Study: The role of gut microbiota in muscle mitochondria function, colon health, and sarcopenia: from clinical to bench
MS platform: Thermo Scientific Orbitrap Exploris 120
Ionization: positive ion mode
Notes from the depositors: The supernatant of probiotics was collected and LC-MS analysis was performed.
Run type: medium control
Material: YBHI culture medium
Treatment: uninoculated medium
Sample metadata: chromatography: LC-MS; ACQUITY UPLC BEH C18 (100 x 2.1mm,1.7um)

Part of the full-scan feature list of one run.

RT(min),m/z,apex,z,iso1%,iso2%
3.28,84.3,5.3e6,-,-,-
3.28,202.1,4.7e6,-,-,-
3.29,1025.6,1.8e7,1,55,19
3.29,217.1,1.5e7,1,10,-
3.29,85.1,1.2e7,-,-,-
3.29,1063.5,5.1e6,1,63,26
3.29,177.1,4.1e6,1,6,-
3.32,397.2,3.7e7,1,17,22
3.32,258.1,2.7e7,1,10,-
3.32,267.1,2.3e7,1,11,-
3.32,359.3,9.8e6,-,-,-
3.32,294.2,8.8e6,1,14,-
3.32,795.4,6.1e6,-,-,-
3.32,329.2,4.4e6,1,16,-
3.32,296.1,4.2e6,-,-,-
3.32,346.2,4.1e6,-,-,-
3.34,187.1,4.4e7,1,12,6
3.34,575.3,6.9e6,-,-,-
3.34,440.2,4.2e6,1,23,-
3.35,207.1,1.0e7,-,-,-
3.35,360.2,7.4e6,1,16,-
3.36,730.4,1.0e8,1,40,12
3.36,475.2,5.4e7,1,22,3
3.36,288.2,4.9e7,1,13,-
3.36,588.3,1.7e7,1,34,8
3.36,147.1,1.1e7,-,-,-
3.36,513.2,1.1e7,1,24,12
3.36,645.3,4.5e6,-,-,-
3.36,545.3,4.3e6,1,32,-
3.36,81.2,4.1e6,-,-,-
3.37,501.3,1.6e7,1,26,-
3.37,659.3,1.5e7,1,37,7
3.37,497.2,8.4e6,1,7,-
3.37,697.3,6.9e6,1,9,-
3.38,681.3,9.0e6,1,40,14
3.38,843.4,7.0e6,1,50,-
3.38,523.2,5.2e6,1,22,-
3.41,225.0,4.9e6,-,-,-
3.42,298.0,8.3e7,1,7,-
3.42,134.0,4.4e7,1,3,-
3.42,544.0,3.6e7,1,15,-
3.42,462.0,3.4e7,1,14,-
3.42,380.0,2.1e7,1,8,-
3.42,790.0,1.3e7,1,25,6
3.42,327.1,1.2e7,-,-,-
3.42,573.1,1.1e7,-,-,-
3.42,216.0,1.1e7,-,-,-
3.42,491.1,9.7e6,-,-,-
3.42,90.1,8.2e6,-,-,-
3.42,655.1,7.3e6,-,-,-
3.42,737.1,6.9e6,-,-,-
3.42,322.0,6.9e6,-,-,-
3.42,245.0,6.2e6,-,-,-
3.42,409.1,6.0e6,-,-,-
3.42,486.0,5.9e6,1,13,-
3.42,819.1,5.6e6,-,-,-
3.42,404.0,5.0e6,-,-,-
3.42,256.0,4.9e6,-,-,-
3.42,541.5,4.1e6,-,-,-
3.44,626.0,2.3e7,1,19,5
3.44,708.0,2.0e7,1,20,-
3.44,650.0,1.1e7,1,14,-
3.44,872.0,1.0e7,1,20,-
3.44,814.0,7.0e6,1,25,-
3.44,582.5,6.9e6,-,-,-
3.44,954.0,5.2e6,1,40,-
3.44,896.0,4.4e6,1,28,-
3.44,705.5,4.1e6,-,-,-
3.45,433.0,1.4e8,1,12,2
3.45,515.0,1.2e8,1,12,3
3.45,105.0,1.1e8,1,2,-
3.45,187.0,1.0e8,1,5,-
3.45,351.0,1.0e8,1,10,2
3.45,597.0,7.9e7,1,16,4
3.45,679.0,5.6e7,1,19,5
3.45,761.0,3.5e7,1,21,6
3.45,843.0,2.3e7,1,26,7
3.45,539.0,2.2e7,1,12,-
3.45,293.0,2.1e7,-,-,-
3.45,621.0,1.8e7,1,16,-
3.45,703.0,1.8e7,1,16,-
3.45,457.0,1.8e7,1,9,-
3.45,785.0,1.3e7,1,21,9
3.45,568.0,1.3e7,1,12,-
3.45,925.0,1.2e7,1,26,10
3.45,732.0,9.5e6,1,19,-
3.45,867.0,8.3e6,1,20,-
3.45,1007.0,7.8e6,1,34,10
3.45,609.0,6.5e6,1,13,-
3.45,527.0,6.4e6,-,-,-
3.45,691.0,6.3e6,1,15,-
3.45,773.0,5.4e6,1,15,26
3.45,949.0,5.1e6,1,24,-
3.46,269.0,3.6e8,1,7,1
3.46,227.0,1.5e7,1,5,-
3.46,375.0,1.5e7,1,8,-
3.46,176.0,5.3e6,-,-,-
3.47,328.0,2.2e7,1,9,-
3.47,492.0,1.2e7,1,13,-
3.47,410.0,1.1e7,1,9,-
3.47,574.0,1.1e7,-,-,-
3.47,246.0,8.6e6,-,-,-
3.47,656.0,8.3e6,1,22,-
3.47,738.0,5.9e6,1,31,-
3.48,164.0,3.2e7,1,3,-
3.48,120.1,5.3e6,-,-,-
3.49,129.0,1.1e7,-,-,-
3.51,184.1,4.5e7,-,-,-
3.52,162.1,6.8e7,1,8,-
3.52,228.1,1.9e7,1,10,20
3.52,305.1,5.3e6,-,-,-
3.52,282.2,4.0e6,-,-,-
3.53,668.4,8.3e6,1,37,9
3.53,690.3,5.6e6,1,41,10
3.55,274.2,4.3e7,1,11,-
3.55,260.2,2.2e7,-,-,-
3.55,243.1,1.5e7,-,-,-
3.55,585.3,1.0e7,1,31,-
3.55,395.2,1.0e7,1,16,-
3.55,146.1,9.5e6,-,-,-
3.55,227.1,8.6e6,-,-,-
3.55,294.2,8.0e6,1,16,15
3.55,607.3,5.2e6,1,32,-
3.55,371.2,5.0e6,-,-,-
3.56,288.2,2.6e7,1,14,-
3.56,283.1,1.4e7,-,-,-
3.56,1030.5,1.1e7,1,51,17
3.56,1008.6,1.0e7,1,52,16
3.56,234.1,5.9e6,-,-,-
3.56,332.2,4.8e6,1,10,-
3.57,261.1,6.8e7,1,12,1
3.57,129.1,9.5e6,1,5,-
3.57,561.3,5.9e6,-,-,-
3.58,182.1,7.9e6,1,9,-
3.59,319.2,1.8e7,1,13,-
3.59,604.3,1.4e7,1,33,10
3.59,341.1,1.1e7,1,12,-
3.59,266.1,4.8e6,-,-,-
3.59,385.2,4.3e6,-,-,-
3.60,244.1,6.5e7,1,11,-
3.60,166.1,3.8e7,1,5,4
3.60,188.0,1.5e7,1,6,4
3.60,247.1,8.6e6,1,10,13
3.60,650.3,5.4e6,1,29,-
3.60,628.3,5.2e6,1,33,-
3.62,230.1,2.0e7,1,10,-
3.62,284.1,1.4e7,1,10,-
3.62,755.4,1.3e7,1,37,9
3.62,305.1,7.4e6,1,31,-
3.62,777.4,6.5e6,1,39,-
3.62,348.2,4.6e6,1,17,-
3.63,775.4,6.3e6,1,38,-
3.63,331.2,5.9e6,-,-,-
3.63,614.3,5.7e6,1,29,-
3.65,753.4,8.3e6,1,35,-
3.66,477.2,1.6e7,1,23,4
3.66,217.1,1.3e7,-,-,-
3.66,375.2,4.8e6,1,17,-
3.67,260.2,6.1e7,1,13,-
3.67,455.2,3.7e7,1,21,4
3.67,253.1,9.3e6,1,12,-
3.67,587.3,4.9e6,-,-,-
3.67,361.2,4.4e6,-,-,-
3.68,156.1,8.8e7,1,7,-
3.68,133.1,4.2e7,1,4,-
3.68,106.0,2.9e7,-,-,-
3.68,679.4,2.7e7,1,32,7
3.68,200.1,2.2e7,1,9,-
3.68,104.1,1.9e7,-,-,-
3.68,552.3,6.8e6,1,25,8
3.68,87.0,5.8e6,-,-,-
3.68,701.3,5.7e6,1,33,6
3.68,345.2,4.7e6,-,-,-
3.68,86.1,4.4e6,-,-,-
3.68,317.2,4.4e6,-,-,-
3.69,247.1,4.9e7,1,10,-
3.69,229.1,2.1e7,-,-,-
3.69,560.3,1.4e7,1,29,-
3.69,203.1,1.1e7,-,-,-
3.69,642.3,9.3e6,1,38,8
3.69,110.1,7.9e6,-,-,-
3.69,313.1,7.6e6,1,10,-
3.69,269.1,5.1e6,-,-,-
3.69,664.3,4.0e6,1,37,-
3.69,582.3,4.0e6,1,28,21
3.70,389.2,1.9e7,1,16,-
3.70,182.1,6.2e6,-,-,-
3.70,571.3,5.6e6,1,26,-
3.70,270.1,5.4e6,-,-,-
3.71,246.2,6.2e7,-,-,-
3.71,516.2,1.1e7,1,23,4
3.71,357.2,8.5e6,1,18,-
3.71,168.1,5.1e6,-,-,-
3.71,855.5,4.2e6,1,46,9
3.72,813.4,9.3e6,1,40,14
3.72,146.1,7.2e6,-,-,-
3.73,274.2,4.1e7,1,11,-
3.73,233.1,1.3e7,-,-,-
3.73,491.2,6.4e6,1,22,-
3.74,525.3,2.8e7,-,-,-
3.74,676.8,6.6e6,1,38,-
3.74,677.3,4.8e6,-,-,-
3.76,346.2,6.9e6,-,-,-
3.76,724.3,4.7e6,1,37,17
3.77,446.2,1.6e8,1,23,4
3.77,748.4,6.2e7,1,42,12
3.78,441.2,2.3e7,1,24,-
3.78,526.3,1.1e7,1,26,6
3.78,552.2,1.0e7,1,23,-
3.78,321.1,9.3e6,1,14,-
3.78,318.2,8.8e6,1,16,-
3.79,344.2,2.1e7,-,-,-
3.79,160.1,1.1e7,1,7,-
3.80,258.1,5.8e8,1,9,-
3.80,280.1,2.4e7,1,9,-
3.80,628.3,2.3e7,1,32,17
3.80,601.3,9.2e6,1,26,14
3.80,515.2,6.9e6,-,-,-
3.80,334.2,6.2e6,-,-,-
3.80,104.1,4.9e6,-,-,-
3.81,641.8,1.1e7,1,28,-
3.81,642.3,8.4e6,1,12,-
3.82,360.1,2.2e7,-,-,-
3.82,176.1,9.0e6,-,-,-
3.82,1019.5,6.3e6,1,33,-
3.82,159.1,6.1e6,-,-,-
3.82,1019.0,6.1e6,1,66,13
3.82,189.1,5.0e6,-,-,-
3.83,286.1,3.9e7,1,11,-
3.83,365.1,1.8e7,1,13,3
3.83,325.1,1.2e7,1,15,3
3.83,347.2,9.0e6,-,-,-
3.83,214.1,6.7e6,1,8,-
3.83,718.4,5.0e6,1,39,8
3.84,578.2,2.5e7,1,31,6
3.84,361.2,2.1e7,1,13,-
3.84,746.4,1.5e7,1,41,-
3.84,216.1,1.0e7,-,-,-
3.84,175.1,8.0e6,-,-,-
3.85,229.1,5.8e7,1,10,-
3.85,489.2,8.9e6,-,-,-
3.85,630.3,6.1e6,1,32,-
3.87,130.0,3.7e7,1,5,-
3.87,149.1,1.2e7,1,14,-
3.87,84.0,1.2e7,-,-,-
3.87,102.1,1.0e7,-,-,-
3.87,517.3,9.6e6,1,26,-
3.87,317.2,6.3e6,-,-,-
3.87,490.2,5.4e6,1,20,-
3.88,485.3,1.2e8,1,26,4
3.88,388.3,5.4e6,-,-,-
3.88,290.1,4.1e6,1,13,-
3.89,246.2,4.5e7,1,11,-
3.90,201.1,2.1e7,1,8,-
3.90,357.2,1.1e7,1,15,-
3.91,134.0,2.5e7,1,3,-
3.91,249.1,1.4e7,1,9,-
3.91,476.2,7.9e6,1,20,9
3.91,562.3,7.3e6,1,25,-
3.91,88.0,5.3e6,-,-,-
3.91,226.1,5.0e6,-,-,-
3.92,525.3,1.4e8,1,29,5
3.92,320.1,1.1e7,1,12,-
3.92,970.0,5.9e6,1,28,-
3.92,969.5,5.4e6,1,77,12
3.93,383.2,1.1e7,-,-,-
3.93,375.2,9.4e6,-,-,-
3.93,417.2,5.1e6,1,17,-
3.93,868.4,4.8e6,1,40,12
3.93,333.2,4.6e6,-,-,-
3.94,596.3,4.9e7,1,29,6
3.94,218.1,2.1e7,-,-,-
3.94,501.2,1.3e7,1,23,-
3.94,231.1,4.7e6,-,-,-
3.95,276.2,8.2e6,1,11,-
3.95,348.1,5.8e6,1,11,-
3.95,387.2,4.5e6,-,-,-
3.96,258.1,9.4e7,1,12,-
3.96,568.8,3.9e7,1,20,1
3.96,569.3,2.4e7,1,9,-
3.96,1136.7,6.7e6,1,63,22
3.96,579.8,5.9e6,-,-,-
3.98,219.1,3.3e7,1,8,-
3.98,186.1,7.8e6,-,-,-
3.99,690.4,9.6e6,1,32,9
3.99,285.1,5.3e6,-,-,-
3.99,534.3,4.3e6,1,23,15
4.00,582.3,8.9e7,1,31,6
4.00,235.1,8.5e6,1,9,-
4.00,611.3,4.2e6,1,39,15
4.01,245.1,7.3e7,-,-,-
4.01,706.3,1.8e7,1,35,10
4.01,490.2,1.1e7,1,23,4
4.01,336.1,7.8e6,1,12,-
4.01,303.2,4.5e6,-,-,-
4.02,329.2,7.6e6,1,17,-
4.02,272.1,5.2e6,1,10,-
4.03,389.2,2.6e7,1,20,-
4.03,276.1,1.2e7,1,11,-
4.03,615.3,7.4e6,1,29,10
4.03,856.4,5.9e6,1,47,11
4.03,669.4,4.2e6,1,36,-
4.04,246.2,6.5e7,1,9,-
4.04,608.3,5.1e6,1,30,-
4.05,576.3,6.0e7,1,22,-
4.05,576.8,3.8e7,-,-,-
4.05,376.2,7.3e6,1,17,-
4.05,231.1,4.9e6,-,-,-
4.05,355.2,4.3e6,-,-,-
4.06,561.2,7.1e6,1,22,-
4.06,716.3,5.5e6,1,40,11
4.08,230.1,1.3e7,-,-,-
4.08,286.1,9.6e6,1,15,-
4.09,190.1,1.1e7,1,11,6
4.09,248.2,7.9e6,1,9,-
4.09,262.1,6.8e6,1,11,5
4.09,713.4,4.7e6,1,38,-
4.10,653.4,1.5e7,1,32,8
4.10,646.3,1.4e7,1,36,10
4.10,632.3,6.0e6,1,32,7
4.10,611.3,5.7e6,-,-,-
4.11,241.0,4.3e7,1,6,9
4.11,244.1,9.2e6,-,-,-
4.12,381.1,5.5e6,1,13,27
4.12,465.2,5.2e6,1,21,-
4.13,373.2,1.4e7,1,16,-
4.13,258.1,1.3e7,-,-,-
4.13,532.2,5.7e6,1,30,-
4.14,386.2,4.6e7,1,19,3
4.14,764.4,9.0e6,1,44,14
4.14,594.2,4.0e6,1,25,-
4.15,477.2,6.8e6,1,20,-
4.18,415.2,5.7e6,1,16,6
4.21,218.1,6.4e7,1,10,-
4.21,657.3,1.3e7,1,32,7
4.22,248.2,1.7e7,1,10,-
4.22,285.2,6.6e6,1,22,-
4.23,471.3,2.4e7,1,23,-
4.23,234.1,1.1e7,1,9,-
4.23,387.2,6.3e6,1,20,-
4.23,551.2,4.1e6,1,25,6
4.24,232.1,1.0e7,1,8,-
4.25,216.1,1.2e7,1,10,-
4.25,644.3,1.2e7,1,33,10
4.27,303.2,2.0e7,-,-,-
4.27,261.2,5.3e6,-,-,-
4.27,457.3,4.4e6,1,24,-
4.27,408.2,4.2e6,1,14,-
4.28,476.2,1.8e7,1,21,5
4.28,349.2,4.6e6,1,14,8
4.29,577.2,1.1e7,1,26,6
4.29,620.3,7.4e6,1,28,6
4.29,886.4,5.0e6,1,47,13
4.29,271.2,4.1e6,-,-,-
4.30,277.1,1.8e7,1,11,2
4.30,347.2,4.1e6,-,-,-
4.33,304.2,8.8e6,1,19,-
4.33,259.1,4.9e6,1,11,-
4.33,606.3,4.2e6,1,26,-
4.34,462.2,4.0e7,1,22,4
4.34,263.1,8.2e6,1,12,-
4.34,272.2,7.6e6,1,11,-
4.35,276.2,1.8e7,-,-,-
4.37,519.2,2.0e7,1,24,6
4.37,748.4,8.9e6,1,34,9
4.38,247.1,1.6e7,1,9,4
4.38,243.1,5.0e6,-,-,-
4.39,204.1,4.7e6,1,9,-
4.39,284.2,4.3e6,-,-,-
4.40,337.2,7.3e6,1,14,-
4.41,573.3,4.0e6,1,25,9
4.48,377.1,8.8e6,1,14,-
4.49,427.1,4.4e6,1,16,9
4.51,675.3,2.7e7,1,31,8
4.54,244.2,8.5e6,1,12,-
4.60,184.1,8.0e6,1,6,-
4.62,522.2,5.5e6,1,22,-
4.63,266.2,6.1e6,1,12,-
4.66,499.2,5.0e6,1,20,-
4.68,203.1,4.9e6,1,8,-
4.74,309.2,1.2e7,1,14,2
4.77,175.1,5.0e7,-,-,-
4.77,442.7,4.4e6,1,12,-
4.80,116.1,4.3e6,-,-,-
4.81,175.1,6.2e8,1,6,-
4.81,349.2,1.0e7,1,12,-
4.81,158.1,5.5e6,-,-,-
4.87,147.1,2.9e8,1,7,-
4.88,130.1,6.5e7,1,6,-
4.88,84.1,1.2e7,1,6,-
4.88,129.1,4.0e6,-,-,-
4.91,189.2,4.1e7,1,10,1
5.01,270.2,5.0e6,-,-,-
5.05,373.2,1.7e7,1,18,2
5.05,246.2,5.5e6,1,11,-
5.08,357.2,2.7e7,1,18,2
5.16,151.6,4.1e7,1,1,-
5.17,152.1,6.4e6,-,-,-
5.19,151.6,3.5e7,-,-,-
5.24,151.6,1.3e7,-,-,-
